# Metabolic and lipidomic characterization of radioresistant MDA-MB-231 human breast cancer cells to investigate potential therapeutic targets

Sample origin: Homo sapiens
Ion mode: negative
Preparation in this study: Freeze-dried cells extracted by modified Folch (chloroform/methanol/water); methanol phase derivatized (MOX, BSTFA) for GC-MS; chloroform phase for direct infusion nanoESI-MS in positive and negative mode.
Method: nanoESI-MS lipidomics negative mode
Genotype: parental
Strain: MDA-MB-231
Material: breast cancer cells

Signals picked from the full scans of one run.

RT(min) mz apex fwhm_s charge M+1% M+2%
1.00 566.3 5.9e3 2 - - -
1.00 568.2 5.7e3 4 - - -
1.00 585.0 1.1e4 4 1 58 -
1.00 562.0 6.7e3 15 - - -
1.00 535.9 5.7e3 1 - - -
1.01 760.0 7.2e3 9 - - -
1.02 584.8 1.1e4 7 - - -
1.02 887.6 6.0e3 4 - - -
1.02 807.8 5.7e3 10 - - -
1.03 563.2 1.4e4 1 - - -
1.03 594.2 9.9e3 4 - - -
1.03 586.3 6.1e3 19 - - -
1.03 885.7 7.4e3 3 - - -
1.04 788.5 8.1e3 3 - - -
1.04 535.4 6.6e3 1 - - -
1.05 566.3 7.6e3 5 - - -
1.05 584.0 6.3e3 6 - - -
1.05 747.6 5.8e3 6 - - -
1.05 565.1 1.1e4 9 - - -
1.05 584.8 9.4e3 1 1 61 -
1.05 785.5 8.0e3 2 - - -
1.05 536.5 6.0e3 2 - - -
1.06 562.2 8.7e3 15 - - -
1.07 564.2 1.0e4 6 - - -
1.07 586.9 7.6e3 14 - - -
1.07 760.4 7.6e3 7 1 50 28
1.07 583.0 6.0e3 4 - - -
1.08 585.2 1.1e4 1 - - -
1.08 558.9 6.2e3 10 - - -
1.08 535.0 9.2e3 4 - - -
1.08 788.6 7.8e3 3 1 35 -
1.08 885.6 7.5e3 5 1 43 -
1.09 568.2 6.0e3 2 - - -
1.10 584.9 1.2e4 13 - - -
1.10 788.4 8.3e3 3 1 54 -
1.10 563.0 1.6e4 5 - - -
1.10 787.2 6.7e3 7 - - -
1.11 535.0 8.7e3 8 - - -
1.11 586.0 6.4e3 2 - - -
1.11 616.1 6.0e3 7 - - -
1.11 537.1 1.2e4 11 - - -
1.12 584.3 8.5e3 8 - - -
1.12 585.8 6.0e3 3 - - -
1.12 536.0 6.2e3 10 - - -
1.13 760.2 7.7e3 13 - - -
1.13 536.5 7.0e3 2 - - -
1.13 747.6 6.2e3 8 - - -
1.13 565.1 9.8e3 9 - - -
1.13 759.8 6.0e3 5 - - -
1.14 564.1 9.3e3 2 - - -
1.14 594.2 9.8e3 10 - - -
1.14 564.1 9.6e3 6 - - -
1.14 537.0 1.2e4 6 - - -
1.14 786.5 9.9e3 19 - - -
1.15 563.0 1.4e4 9 - - -
1.15 561.1 6.6e3 14 - - -
1.15 594.3 8.7e3 2 - - -
1.16 585.2 9.5e3 4 - - -
1.16 785.8 8.8e3 3 - - -
1.16 885.6 6.8e3 5 1 57 -
1.17 584.5 8.8e3 2 - - -
1.17 563.8 7.9e3 3 - - -
1.18 535.3 7.8e3 1 - - -
1.18 760.4 7.0e3 6 - - -
1.19 566.2 7.3e3 7 - - -
1.19 584.8 1.1e4 6 - - -
1.19 787.9 7.4e3 7 - - -
1.19 566.3 6.8e3 2 1 50 -
1.19 586.9 6.7e3 6 - - -
1.19 536.2 6.3e3 10 - - -
1.19 586.0 5.9e3 3 - - -
1.20 585.3 8.9e3 1 - - -
1.20 587.1 6.4e3 3 - - -
1.20 564.2 9.9e3 11 - - -
1.21 565.0 1.1e4 15 - - -
1.21 747.6 5.6e3 4 - - -
1.21 787.5 5.9e3 1 - - -
1.22 586.1 6.3e3 9 - - -
1.22 568.1 6.0e3 8 - - -
1.22 885.5 8.2e3 4 - - -
1.22 586.2 6.7e3 17 - - -
1.22 887.6 6.4e3 12 1 46 -
1.22 561.3 6.1e3 4 - - -
1.22 760.3 8.9e3 19 - - -
1.23 596.2 6.9e3 6 1 49 -
1.23 885.6 9.0e3 5 1 66 -
1.23 785.5 8.8e3 3 - - -
1.23 558.9 6.3e3 8 - - -
1.23 807.6 5.8e3 17 - - -
1.23 595.2 5.7e3 15 - - -
1.24 786.4 1.1e4 5 - - -
1.24 566.0 8.2e3 8 - - -
1.24 568.1 7.8e3 4 - - -
1.24 807.5 6.4e3 18 - - -
1.24 835.6 6.1e3 6 1 68 -
1.24 761.2 5.7e3 7 - - -
1.24 534.7 6.3e3 1 - - -
1.24 563.7 7.6e3 2 - - -
1.25 536.8 9.9e3 4 - - -
1.25 616.0 6.3e3 5 1 64 -
